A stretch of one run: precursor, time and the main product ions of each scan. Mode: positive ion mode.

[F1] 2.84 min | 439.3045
{86.0958, 7}
{98.0629, 6}
{136.0767, 7}
{155.0578, 6}
{156.0753, 7}
{167.1202, 7}
{183.1519, 23}
{195.1137, 8}
{205.0914, 7}
{211.1434, 19}
{215.1427, 10}
{229.1546, 100}
{253.1787, 6}
{326.2087, 61}

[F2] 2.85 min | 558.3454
{110.0748, 5}
{136.0844, 6}
{171.1499, 7}
{199.1535, 7}
{207.1044, 5}
{217.1387, 6}
{225.1436, 6}
{229.1562, 14}
{263.1452, 100}
{264.1470, 9}
{283.0576, 6}
{286.2083, 5}
{360.1953, 69}
{361.1976, 21}

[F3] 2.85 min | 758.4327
{199.1109, 18}
{217.1357, 18}
{227.1055, 27}
{230.1699, 5}
{245.1278, 15}
{247.1313, 9}
{268.1699, 16}
{316.1653, 6}
{344.1830, 100}
{345.1838, 20}
{387.2376, 6}
{415.2402, 6}
{588.2994, 19}
{589.2997, 6}

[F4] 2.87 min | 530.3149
{70.0648, 6}
{120.0824, 4}
{127.0894, 29}
{155.0838, 37}
{183.1508, 4}
{217.1368, 4}
{229.1579, 100}
{230.1600, 14}
{245.1283, 3}
{284.1418, 10}
{302.1524, 5}
{376.2244, 4}

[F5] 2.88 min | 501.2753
{70.0658, 28}
{136.0774, 20}
{155.0835, 44}
{183.1518, 18}
{213.0862, 44}
{217.1348, 24}
{230.1153, 100}
{233.1317, 30}
{245.1300, 18}
{252.1384, 27}
{253.1386, 20}
{261.1230, 32}
{337.2208, 35}
{408.1976, 22}

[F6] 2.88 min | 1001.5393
{155.0825, 27}
{183.1472, 24}
{230.1167, 74}
{233.1308, 18}
{245.1273, 17}
{252.1377, 24}
{261.1249, 26}
{337.2249, 100}
{338.2294, 38}
{365.2213, 61}
{366.2196, 18}
{484.2857, 16}
{594.3226, 67}
{595.3243, 17}

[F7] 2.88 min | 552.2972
{155.0978, 11}
{183.1515, 40}
{211.1450, 48}
{224.1163, 11}
{229.1576, 55}
{239.1897, 14}
{296.1431, 20}
{331.1584, 20}
{342.1403, 36}
{362.1524, 15}
{374.7536, 14}
{377.2378, 12}
{439.1922, 100}
{467.2579, 13}

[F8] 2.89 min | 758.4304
{70.0652, 11}
{141.1085, 9}
{199.1105, 15}
{217.1367, 24}
{219.1442, 10}
{227.1021, 45}
{230.1597, 10}
{245.1263, 17}
{344.1841, 100}
{361.1949, 12}
{378.1049, 9}
{424.2225, 9}
{491.2459, 14}
{588.3012, 17}

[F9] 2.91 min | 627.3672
{155.0804, 34}
{173.0942, 15}
{183.1624, 20}
{217.1407, 20}
{229.1569, 100}
{245.1284, 20}
{268.1632, 18}
{286.1826, 24}
{287.1826, 16}
{337.2306, 36}
{365.2235, 17}
{383.2283, 56}
{384.2277, 26}
{484.2911, 14}

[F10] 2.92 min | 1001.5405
{120.0785, 22}
{183.1520, 37}
{229.1549, 29}
{230.1155, 100}
{233.1359, 60}
{252.1378, 28}
{261.1245, 31}
{337.2232, 37}
{365.2209, 57}
{500.3046, 18}
{528.2914, 15}
{594.3328, 76}
{595.3301, 20}
{596.3346, 21}

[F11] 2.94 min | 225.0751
{152.0520, 13}
{153.0499, 6}
{170.0627, 6}
{171.0566, 3}
{179.0623, 100}
{180.0667, 9}
{197.0683, 9}
{207.0571, 45}
{208.0602, 5}

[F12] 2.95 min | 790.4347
{127.0895, 23}
{155.0825, 11}
{229.1548, 100}
{230.1677, 14}
{233.1293, 17}
{261.1248, 28}
{286.1798, 38}
{337.2297, 11}
{365.2150, 11}
{383.2287, 84}
{384.2318, 25}
{409.1947, 10}
{492.7115, 10}
{530.2968, 18}

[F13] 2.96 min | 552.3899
{183.1518, 33}
{197.1303, 18}
{199.1023, 11}
{211.1436, 92}
{214.0971, 13}
{229.1567, 100}
{231.0825, 10}
{263.1429, 13}
{274.1639, 10}
{310.1307, 11}
{324.2339, 12}
{343.2409, 10}
{368.1978, 10}
{393.1610, 10}

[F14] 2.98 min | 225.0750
{129.0455, 4}
{152.0521, 5}
{153.0448, 5}
{170.0649, 6}
{171.0546, 4}
{179.0625, 100}
{180.0659, 13}
{181.0793, 3}
{197.0704, 12}
{207.0570, 40}
{208.0609, 10}

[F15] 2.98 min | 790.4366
{120.0803, 5}
{136.0751, 15}
{155.0844, 15}
{217.1333, 8}
{229.1562, 53}
{233.1304, 10}
{245.1310, 6}
{261.1279, 16}
{286.1781, 31}
{383.2292, 100}
{384.2317, 20}
{408.1869, 11}
{505.2467, 5}
{530.2989, 12}

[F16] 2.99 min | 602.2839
{116.0706, 14}
{167.0804, 17}
{209.0998, 7}
{217.1329, 100}
{218.1330, 10}
{243.0790, 12}
{245.1304, 58}
{246.1315, 14}
{254.1635, 9}
{263.1431, 10}
{312.1360, 12}
{340.1355, 51}
{342.1302, 11}
{360.1934, 23}

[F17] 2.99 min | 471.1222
{123.1116, 9}
{129.1093, 8}
{178.0856, 9}
{243.0890, 7}
{245.1903, 10}
{247.0489, 100}
{248.0462, 18}
{264.0328, 13}
{291.0923, 8}
{296.1599, 9}
{306.1056, 8}
{323.1504, 7}
{328.1306, 8}
{392.1380, 8}

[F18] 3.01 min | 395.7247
{70.0650, 40}
{120.0823, 18}
{121.0832, 14}
{127.0893, 24}
{136.0777, 57}
{155.0787, 42}
{217.1343, 100}
{229.1566, 30}
{233.1261, 35}
{245.1294, 42}
{261.1208, 40}
{290.1535, 16}
{302.1498, 16}
{371.2049, 13}

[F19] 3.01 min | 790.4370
{120.0833, 8}
{155.0833, 12}
{217.1367, 7}
{229.1572, 54}
{233.1309, 17}
{245.1298, 10}
{261.1249, 17}
{270.1448, 7}
{286.1771, 26}
{383.2298, 100}
{384.2309, 15}
{408.1918, 9}
{530.2946, 14}
{562.2642, 7}

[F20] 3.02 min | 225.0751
{102.0354, 4}
{152.0506, 5}
{170.0582, 5}
{171.0595, 4}
{179.0607, 100}
{180.0615, 14}
{181.0767, 5}
{197.0719, 5}
{207.0568, 51}

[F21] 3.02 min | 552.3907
{70.0627, 5}
{86.0971, 4}
{183.1505, 37}
{211.1444, 58}
{212.1453, 7}
{229.1561, 100}
{230.1577, 14}
{296.2336, 3}
{306.2194, 4}
{307.2299, 3}
{324.2294, 9}
{342.2344, 8}
{421.2770, 5}
{439.2923, 9}

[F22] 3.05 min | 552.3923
{70.0641, 7}
{86.0942, 6}
{183.1498, 31}
{211.1450, 59}
{212.1476, 6}
{229.1568, 100}
{230.1582, 9}
{306.2178, 3}
{324.2267, 10}
{342.2409, 8}
{439.2858, 5}

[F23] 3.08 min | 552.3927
{70.0648, 9}
{86.0941, 6}
{183.1524, 31}
{184.1569, 3}
{211.1469, 45}
{212.1450, 4}
{229.1575, 100}
{230.1618, 13}
{231.1564, 3}
{324.2250, 9}
{325.2373, 3}
{342.2373, 8}

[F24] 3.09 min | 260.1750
{120.0404, 12}
{128.1117, 13}
{132.0809, 13}
{159.0676, 20}
{160.0740, 17}
{162.0642, 14}
{172.0390, 15}
{175.0623, 100}
{176.0668, 40}
{184.1238, 17}
{186.0837, 23}
{197.1105, 14}
{243.1384, 16}
{258.1543, 29}

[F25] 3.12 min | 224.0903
{152.0526, 6}
{153.0476, 4}
{179.0619, 100}
{180.0651, 18}
{181.0729, 7}
{197.0723, 6}
{207.0568, 32}
{208.0621, 5}

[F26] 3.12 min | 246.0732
{91.0491, 13}
{92.0615, 10}
{153.9407, 10}
{159.0663, 32}
{169.1752, 12}
{172.0764, 12}
{174.0597, 7}
{181.1263, 7}
{204.0884, 10}
{211.0858, 7}
{215.0959, 6}
{244.0074, 5}
{244.1700, 100}

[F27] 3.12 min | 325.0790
{101.0289, 16}
{146.0295, 44}
{172.0418, 74}
{173.0375, 14}
{174.0429, 13}
{180.0555, 19}
{190.0342, 100}
{191.0366, 29}
{192.0517, 9}
{194.0709, 8}
{210.0777, 9}
{211.0951, 8}
{219.0588, 8}
{222.0100, 8}

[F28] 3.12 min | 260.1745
{91.0552, 12}
{97.0440, 10}
{146.0607, 11}
{147.0735, 11}
{159.0685, 34}
{172.0808, 12}
{175.0634, 100}
{176.0668, 12}
{186.0637, 14}
{188.0652, 17}
{189.0733, 12}
{198.0871, 15}
{242.9596, 24}
{258.1488, 12}

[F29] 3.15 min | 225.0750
{152.0516, 10}
{153.0481, 7}
{171.0539, 3}
{179.0619, 100}
{180.0637, 16}
{197.0736, 9}
{207.0582, 40}

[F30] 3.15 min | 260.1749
{120.0474, 18}
{146.0820, 11}
{147.0667, 37}
{159.0726, 26}
{172.0764, 24}
{175.0646, 100}
{176.0668, 11}
{177.0746, 13}
{186.0488, 13}
{188.0728, 38}
{238.0863, 13}
{242.1517, 13}
{258.1826, 42}

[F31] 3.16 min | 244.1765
{120.0474, 10}
{125.0640, 10}
{131.0720, 9}
{145.0497, 9}
{159.0669, 44}
{160.0777, 7}
{162.0558, 8}
{172.0787, 10}
{173.0688, 8}
{184.0853, 9}
{198.1008, 8}
{207.0493, 9}
{242.1555, 12}
{244.1731, 100}

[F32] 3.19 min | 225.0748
{125.0356, 3}
{152.0514, 10}
{153.0466, 4}
{179.0620, 100}
{180.0646, 15}
{181.0651, 4}
{197.0717, 7}
{207.0560, 33}
{208.0624, 8}

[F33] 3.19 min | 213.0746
{98.0639, 8}
{144.0460, 9}
{152.0644, 7}
{157.0755, 8}
{158.0644, 8}
{159.0720, 10}
{171.0707, 7}
{179.0650, 11}
{183.1047, 7}
{184.0767, 26}
{185.0724, 100}
{186.0641, 22}
{198.0962, 9}
{199.1072, 8}

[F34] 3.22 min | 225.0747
{130.0381, 4}
{152.0508, 14}
{153.0492, 5}
{170.0656, 5}
{171.0565, 4}
{179.0612, 100}
{180.0641, 24}
{197.0759, 8}
{207.0564, 34}
{208.0555, 5}

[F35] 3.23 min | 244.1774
{105.0383, 23}
{130.0599, 21}
{154.0754, 14}
{158.0629, 24}
{159.0678, 100}
{160.0743, 20}
{172.0759, 54}
{174.0936, 12}
{184.0808, 16}
{185.0853, 18}
{186.0882, 13}
{212.1154, 18}
{241.0365, 27}
{242.1460, 24}

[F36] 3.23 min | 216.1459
{130.0599, 5}
{145.0884, 3}
{158.0732, 4}
{159.0678, 100}
{160.0700, 6}
{172.0728, 10}
{173.0807, 6}
{174.0180, 3}
{186.0926, 4}
{188.0715, 5}
{214.1252, 3}
{216.1420, 65}

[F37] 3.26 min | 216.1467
{130.0703, 4}
{158.0604, 3}
{159.0685, 100}
{160.0771, 11}
{172.0757, 11}
{173.0819, 7}

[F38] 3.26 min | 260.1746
{116.0519, 5}
{132.0694, 5}
{146.0573, 11}
{147.0716, 15}
{159.0664, 42}
{160.0742, 6}
{161.0433, 7}
{162.0578, 11}
{172.0780, 6}
{175.0635, 100}
{176.0628, 12}
{186.0850, 7}
{188.0783, 8}
{243.0990, 7}

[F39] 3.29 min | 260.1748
{130.0672, 10}
{133.0499, 7}
{146.0603, 8}
{147.0681, 12}
{158.0566, 6}
{159.0722, 32}
{160.0656, 8}
{172.0775, 7}
{175.0645, 100}
{176.0654, 19}
{186.0605, 12}
{188.0715, 23}
{189.0798, 17}
{201.0769, 12}

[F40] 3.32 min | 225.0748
{152.0490, 10}
{153.0492, 5}
{170.0591, 4}
{171.0570, 6}
{179.0619, 100}
{180.0641, 11}
{197.0707, 7}
{207.0568, 33}
{208.0592, 8}

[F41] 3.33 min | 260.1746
{146.9600, 6}
{147.0703, 6}
{159.0689, 25}
{172.0728, 8}
{175.0643, 100}
{176.0707, 16}
{177.0665, 6}
{184.0809, 8}
{186.0839, 6}
{188.0685, 14}
{196.0832, 5}
{200.1020, 6}
{214.1252, 8}
{258.1807, 9}

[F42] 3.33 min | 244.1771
{119.0580, 8}
{120.0826, 7}
{146.0650, 9}
{159.0693, 40}
{160.0774, 8}
{162.0480, 8}
{172.0739, 17}
{173.0818, 8}
{179.0652, 6}
{184.0609, 9}
{185.0854, 8}
{188.0752, 15}
{199.7686, 6}
{244.1737, 100}

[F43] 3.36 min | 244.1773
{110.0949, 11}
{130.0640, 12}
{146.0592, 15}
{147.0741, 10}
{159.0651, 100}
{160.0753, 30}
{168.0828, 13}
{172.0738, 75}
{175.0704, 15}
{183.0703, 14}
{185.0852, 17}
{186.0549, 10}
{188.1063, 18}
{242.1442, 19}

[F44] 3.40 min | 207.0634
{102.0356, 9}
{129.0442, 5}
{152.0504, 23}
{153.0526, 4}
{154.0437, 4}
{170.0630, 9}
{171.0552, 14}
{172.0590, 7}
{179.0632, 100}
{180.0678, 28}
{190.0257, 6}
{197.0688, 8}
{198.0694, 5}

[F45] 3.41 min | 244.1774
{120.0476, 13}
{154.0753, 8}
{158.0645, 16}
{159.0687, 100}
{160.0745, 19}
{168.1655, 8}
{172.0789, 45}
{173.0756, 20}
{174.0599, 12}
{179.0566, 8}
{186.0490, 13}
{206.0785, 8}
{216.1069, 10}
{242.1657, 17}

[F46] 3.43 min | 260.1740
{93.0549, 11}
{146.0644, 19}
{147.0706, 45}
{158.0595, 11}
{159.0702, 28}
{162.0570, 26}
{172.0724, 16}
{174.0512, 13}
{175.0642, 100}
{176.0661, 34}
{177.0695, 10}
{186.0767, 20}
{188.0706, 49}
{189.0739, 15}

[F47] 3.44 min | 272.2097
{130.0596, 31}
{145.0574, 26}
{146.0647, 11}
{159.0707, 100}
{172.0762, 90}
{174.0771, 12}
{184.0764, 20}
{185.0838, 59}
{186.0947, 18}
{188.0624, 12}
{203.0971, 13}
{219.0305, 14}
{256.1690, 18}
{270.1855, 68}

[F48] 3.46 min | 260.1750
{146.0608, 9}
{147.0668, 13}
{148.0837, 3}
{158.0643, 5}
{159.0660, 16}
{160.0722, 10}
{162.0589, 5}
{172.0752, 13}
{173.0773, 6}
{175.0637, 100}
{176.0605, 5}
{186.0555, 6}
{188.0691, 22}
{198.0961, 5}

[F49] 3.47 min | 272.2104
{159.0692, 78}
{160.0712, 20}
{168.0860, 11}
{172.0751, 41}
{173.0856, 22}
{175.0534, 11}
{177.0408, 13}
{183.0686, 13}
{184.0776, 39}
{193.1220, 13}
{198.0961, 13}
{256.1725, 17}
{257.1698, 11}
{270.1859, 100}

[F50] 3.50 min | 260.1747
{144.0385, 5}
{146.0628, 17}
{147.0680, 22}
{159.0722, 8}
{172.0747, 10}
{174.0600, 11}
{175.0637, 100}
{176.0689, 25}
{186.0783, 5}
{188.0705, 24}
{189.0809, 9}
{199.0934, 6}
{202.0831, 6}
{258.1805, 21}

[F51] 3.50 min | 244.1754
{130.0699, 8}
{156.0835, 15}
{158.0587, 17}
{159.0690, 100}
{160.0731, 15}
{168.0829, 8}
{172.0775, 19}
{175.0679, 6}
{184.0779, 23}
{186.0865, 8}
{198.0913, 7}
{200.0930, 9}
{242.1581, 15}
{244.1715, 97}

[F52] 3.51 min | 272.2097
{81.0677, 12}
{144.0439, 12}
{158.0708, 15}
{159.0678, 89}
{172.0763, 54}
{173.0851, 15}
{184.0774, 76}
{185.0853, 13}
{186.0900, 19}
{197.1019, 11}
{198.0887, 16}
{236.0945, 15}
{255.1605, 10}
{270.1868, 100}

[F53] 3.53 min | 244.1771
{92.0493, 5}
{120.0484, 5}
{144.0536, 5}
{154.0831, 6}
{158.0564, 16}
{159.0701, 100}
{160.0809, 11}
{172.0757, 48}
{175.0643, 7}
{184.0747, 25}
{185.0834, 9}
{186.0855, 12}
{188.1413, 5}
{242.1597, 5}

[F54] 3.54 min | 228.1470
{153.0327, 9}
{156.0833, 12}
{159.0693, 100}
{162.0559, 20}
{167.0679, 12}
{172.0766, 11}
{180.0713, 18}
{181.0974, 11}
{184.0783, 58}
{185.0857, 22}
{186.0862, 41}
{188.0713, 9}
{208.0611, 31}
{226.1529, 10}

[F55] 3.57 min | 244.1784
{120.0474, 4}
{144.0382, 5}
{146.0617, 6}
{156.0832, 4}
{158.0592, 6}
{159.0680, 100}
{160.0712, 10}
{172.0768, 26}
{173.0856, 4}
{175.0617, 9}
{184.0816, 12}
{185.0821, 18}
{238.0076, 4}
{242.1545, 12}

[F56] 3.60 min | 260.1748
{130.0641, 4}
{146.0611, 6}
{147.0681, 31}
{148.0683, 4}
{158.0723, 6}
{159.0672, 25}
{162.0563, 11}
{172.0776, 10}
{175.0639, 100}
{176.0661, 18}
{186.0571, 12}
{188.0710, 25}
{189.0749, 7}
{258.1794, 20}

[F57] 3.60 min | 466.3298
{105.0708, 23}
{145.1008, 26}
{157.1019, 26}
{158.0829, 34}
{159.1162, 33}
{197.1373, 29}
{199.1475, 39}
{209.1335, 63}
{213.1689, 42}
{227.1487, 54}
{319.2421, 97}
{337.2545, 100}
{412.2834, 86}
{413.2868, 46}

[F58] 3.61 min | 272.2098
{132.0809, 9}
{158.0582, 17}
{159.0704, 100}
{160.0750, 12}
{172.0730, 30}
{175.0679, 13}
{179.0990, 9}
{184.0756, 51}
{185.0843, 17}
{186.0934, 29}
{198.0850, 22}
{252.2362, 8}
{255.1498, 9}
{270.1895, 100}

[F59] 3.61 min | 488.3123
{199.0841, 43}
{210.2255, 37}
{211.1414, 34}
{227.1699, 48}
{229.1436, 30}
{244.1745, 100}
{259.9266, 44}
{261.1142, 31}
{273.1514, 39}
{292.1150, 40}
{326.2165, 36}
{413.2589, 54}
{414.2769, 34}
{471.2884, 31}

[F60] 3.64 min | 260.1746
{130.0671, 8}
{146.0605, 17}
{147.0676, 27}
{159.0706, 25}
{162.0605, 8}
{163.0605, 4}
{172.0800, 5}
{175.0635, 100}
{176.0704, 10}
{184.0852, 6}
{187.0870, 6}
{188.0692, 11}
{189.0735, 6}
{258.1624, 7}

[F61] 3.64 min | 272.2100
{77.0380, 8}
{145.0959, 8}
{159.0669, 74}
{160.0678, 13}
{172.0778, 47}
{173.0846, 14}
{174.0792, 14}
{175.0670, 8}
{184.0768, 48}
{185.0828, 56}
{186.0889, 15}
{188.0714, 10}
{198.0873, 8}
{270.1842, 100}

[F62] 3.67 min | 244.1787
{130.0691, 4}
{158.0638, 3}
{159.0695, 100}
{160.0731, 12}
{172.0771, 27}
{173.0790, 11}
{184.0768, 13}
{185.0843, 7}
{186.0873, 5}
{242.1554, 14}

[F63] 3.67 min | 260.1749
{130.0688, 7}
{146.0604, 10}
{147.0701, 30}
{158.0585, 8}
{159.0686, 43}
{162.0517, 13}
{172.0811, 10}
{173.0786, 9}
{175.0645, 100}
{176.0704, 15}
{186.0658, 27}
{188.0766, 23}
{199.0933, 7}
{258.1566, 9}

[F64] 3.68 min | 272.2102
{156.0834, 5}
{159.0699, 76}
{160.0739, 7}
{171.0624, 7}
{172.0767, 36}
{173.0864, 6}
{175.0650, 8}
{184.0767, 56}
{185.0853, 34}
{186.0890, 11}
{187.0937, 5}
{188.0674, 8}
{198.0896, 8}
{270.1877, 100}

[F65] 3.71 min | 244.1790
{130.0672, 4}
{158.0608, 6}
{159.0703, 100}
{160.0752, 5}
{172.0775, 37}
{173.0830, 8}
{175.0645, 4}
{184.0793, 16}
{185.0850, 3}
{186.0865, 6}
{242.1540, 12}

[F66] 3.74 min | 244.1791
{130.0679, 4}
{158.0638, 5}
{159.0686, 100}
{160.0734, 8}
{172.0761, 22}
{173.0834, 4}
{184.0746, 7}
{185.0841, 5}
{242.1585, 10}

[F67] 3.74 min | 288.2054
{154.0594, 9}
{159.0693, 39}
{160.0750, 10}
{161.0676, 12}
{162.0560, 9}
{172.0744, 26}
{175.0683, 34}
{176.0622, 9}
{186.0508, 22}
{198.0896, 12}
{208.0688, 11}
{270.1873, 100}
{271.1959, 14}
{286.1823, 36}

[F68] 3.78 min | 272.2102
{159.0685, 100}
{160.0760, 19}
{168.0843, 10}
{172.0773, 38}
{173.0807, 16}
{175.0549, 9}
{184.0767, 37}
{185.0809, 19}
{186.0917, 15}
{198.0909, 6}
{202.0904, 4}
{212.1060, 4}
{259.0851, 5}
{270.1868, 79}

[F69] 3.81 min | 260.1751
{146.0602, 9}
{147.0678, 16}
{158.0622, 7}
{159.0698, 46}
{160.0719, 8}
{162.0570, 22}
{172.0775, 12}
{173.0815, 5}
{175.0637, 100}
{176.0674, 8}
{186.0912, 28}
{188.0728, 16}
{258.1768, 4}

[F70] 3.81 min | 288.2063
{159.0672, 39}
{160.0731, 6}
{172.0777, 9}
{173.0833, 4}
{184.0772, 7}
{186.0939, 3}
{198.0932, 7}
{199.0950, 6}
{270.1873, 100}
{271.1917, 21}
{286.1809, 5}

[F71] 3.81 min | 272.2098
{133.0571, 5}
{140.0503, 5}
{143.0921, 7}
{145.0624, 6}
{159.0680, 88}
{160.0725, 9}
{172.0773, 45}
{173.0857, 14}
{184.0770, 56}
{185.0843, 28}
{186.0943, 24}
{198.0987, 7}
{243.8646, 5}
{270.1884, 100}

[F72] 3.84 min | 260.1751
{146.0613, 14}
{147.0677, 29}
{158.0600, 11}
{159.0688, 65}
{162.0573, 13}
{172.0762, 22}
{175.0644, 100}
{176.0661, 27}
{184.0768, 10}
{186.0875, 25}
{188.0719, 35}
{189.0783, 15}
{198.0930, 9}
{199.0935, 8}

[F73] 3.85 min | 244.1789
{120.0491, 3}
{130.0636, 4}
{147.0676, 4}
{158.0594, 5}
{159.0692, 100}
{160.0721, 10}
{172.0758, 39}
{173.0819, 4}
{175.0624, 10}
{184.0777, 20}
{185.0798, 9}
{186.0883, 10}
{242.1556, 11}

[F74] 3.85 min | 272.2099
{130.0667, 6}
{159.0700, 100}
{160.0681, 6}
{171.0620, 4}
{172.0774, 32}
{173.0774, 16}
{184.0771, 46}
{185.0814, 21}
{186.0941, 9}
{187.0844, 9}
{198.0935, 4}
{199.1017, 4}
{201.1033, 5}
{270.1849, 97}

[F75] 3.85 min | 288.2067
{146.0662, 14}
{147.0733, 16}
{159.0695, 71}
{160.0713, 20}
{162.0555, 19}
{165.0142, 12}
{175.0658, 64}
{184.0769, 35}
{185.0847, 12}
{188.0719, 12}
{198.0936, 14}
{270.1873, 100}
{271.1921, 35}
{286.1778, 30}

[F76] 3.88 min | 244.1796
{159.0694, 100}
{160.0725, 15}
{168.0827, 5}
{172.0776, 34}
{173.0835, 10}
{184.0782, 32}
{185.0835, 26}
{186.0840, 6}
{242.1552, 25}

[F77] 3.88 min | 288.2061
{155.0577, 25}
{158.0674, 22}
{159.0707, 61}
{160.0771, 26}
{172.0807, 25}
{175.0636, 44}
{183.0645, 33}
{186.0832, 34}
{188.0712, 32}
{198.0928, 35}
{199.1057, 21}
{212.1020, 22}
{270.1805, 25}
{286.1776, 100}

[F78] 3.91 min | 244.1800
{159.0700, 100}
{160.0725, 14}
{172.0774, 28}
{173.0823, 6}

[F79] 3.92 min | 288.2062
{148.0703, 21}
{159.0689, 100}
{162.0561, 23}
{167.0764, 19}
{172.0792, 30}
{175.0637, 43}
{176.0756, 49}
{184.0746, 47}
{186.0630, 47}
{198.0888, 68}
{199.1025, 19}
{210.0874, 19}
{270.1929, 30}
{286.1815, 60}

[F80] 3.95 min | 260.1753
{146.0616, 10}
{147.0684, 17}
{158.0617, 3}
{159.0694, 20}
{160.0732, 4}
{162.0572, 5}
{172.0752, 6}
{175.0645, 100}
{176.0685, 12}
{186.0880, 8}
{188.0720, 18}
{189.0779, 7}
{258.1842, 6}

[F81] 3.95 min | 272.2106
{119.0788, 3}
{147.0680, 5}
{159.0693, 100}
{160.0748, 20}
{168.0781, 5}
{172.0766, 37}
{173.0829, 9}
{175.0640, 9}
{175.1463, 4}
{184.0780, 52}
{185.0840, 35}
{186.0905, 22}
{198.0908, 7}
{270.1868, 96}

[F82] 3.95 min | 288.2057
{130.0670, 20}
{146.0562, 40}
{147.0680, 29}
{158.0484, 19}
{159.0677, 74}
{175.0655, 99}
{176.0669, 81}
{181.0835, 18}
{186.0789, 28}
{188.0722, 25}
{191.0550, 24}
{198.0921, 38}
{199.0948, 24}
{286.1829, 100}

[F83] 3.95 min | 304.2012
{146.0555, 8}
{147.0680, 9}
{159.0703, 26}
{160.0721, 10}
{162.0557, 23}
{172.0805, 7}
{175.0619, 19}
{184.0806, 9}
{185.1150, 9}
{188.0626, 10}
{198.0965, 6}
{252.0846, 8}
{286.1840, 100}
{287.1845, 29}

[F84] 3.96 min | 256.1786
{98.0197, 13}
{118.0655, 11}
{146.0619, 16}
{149.1079, 14}
{159.0714, 37}
{172.0766, 30}
{174.0581, 9}
{175.0659, 100}
{184.0772, 23}
{185.0824, 23}
{186.0573, 51}
{188.0677, 17}
{200.0657, 11}
{214.0943, 11}

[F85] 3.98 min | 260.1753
{130.0643, 6}
{146.0606, 11}
{147.0678, 27}
{158.0604, 8}
{159.0690, 75}
{160.0711, 7}
{162.0558, 20}
{172.0763, 18}
{175.0642, 100}
{176.0682, 17}
{186.0916, 33}
{187.0945, 5}
{188.0710, 27}
{258.1843, 7}

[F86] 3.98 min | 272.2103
{147.0659, 4}
{159.0698, 100}
{160.0743, 17}
{168.0817, 8}
{172.0764, 50}
{173.0816, 14}
{175.0658, 5}
{184.0759, 57}
{185.0829, 48}
{186.0894, 12}
{198.0971, 8}
{199.0993, 5}
{214.1165, 10}
{270.1870, 100}

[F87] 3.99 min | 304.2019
{116.0449, 11}
{158.0610, 13}
{159.0667, 13}
{162.0511, 12}
{174.0570, 16}
{175.0636, 16}
{176.0730, 11}
{177.0719, 10}
{198.0890, 10}
{199.0931, 14}
{200.0757, 12}
{202.0810, 12}
{286.1838, 100}
{287.1863, 25}

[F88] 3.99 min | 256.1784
{114.0963, 14}
{122.0671, 13}
{145.0574, 17}
{146.0595, 36}
{158.0673, 18}
{159.0691, 100}
{162.0558, 15}
{172.0753, 67}
{173.0856, 21}
{175.0653, 16}
{184.0762, 30}
{186.0555, 77}
{187.0981, 20}
{197.0836, 12}

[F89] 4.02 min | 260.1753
{130.0659, 6}
{146.0612, 11}
{147.0674, 25}
{158.0617, 13}
{159.0695, 97}
{160.0714, 8}
{162.0567, 23}
{172.0774, 20}
{173.0823, 6}
{175.0652, 100}
{176.0695, 14}
{186.0926, 36}
{188.0726, 25}
{258.1850, 11}

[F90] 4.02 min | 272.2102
{158.0615, 8}
{159.0690, 100}
{160.0763, 21}
{168.0833, 17}
{169.0843, 4}
{172.0764, 54}
{173.0773, 13}
{175.0602, 17}
{184.0768, 58}
{185.0829, 35}
{186.0922, 13}
{198.0910, 7}
{199.0969, 6}
{270.1866, 82}

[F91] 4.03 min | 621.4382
{225.0714, 22}
{235.1748, 17}
{251.1143, 30}
{289.1166, 34}
{306.2148, 27}
{409.1606, 100}
{410.1696, 28}
{496.7380, 28}

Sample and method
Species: Pseudomonas aeruginosa
Mass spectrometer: microTOF LC
Run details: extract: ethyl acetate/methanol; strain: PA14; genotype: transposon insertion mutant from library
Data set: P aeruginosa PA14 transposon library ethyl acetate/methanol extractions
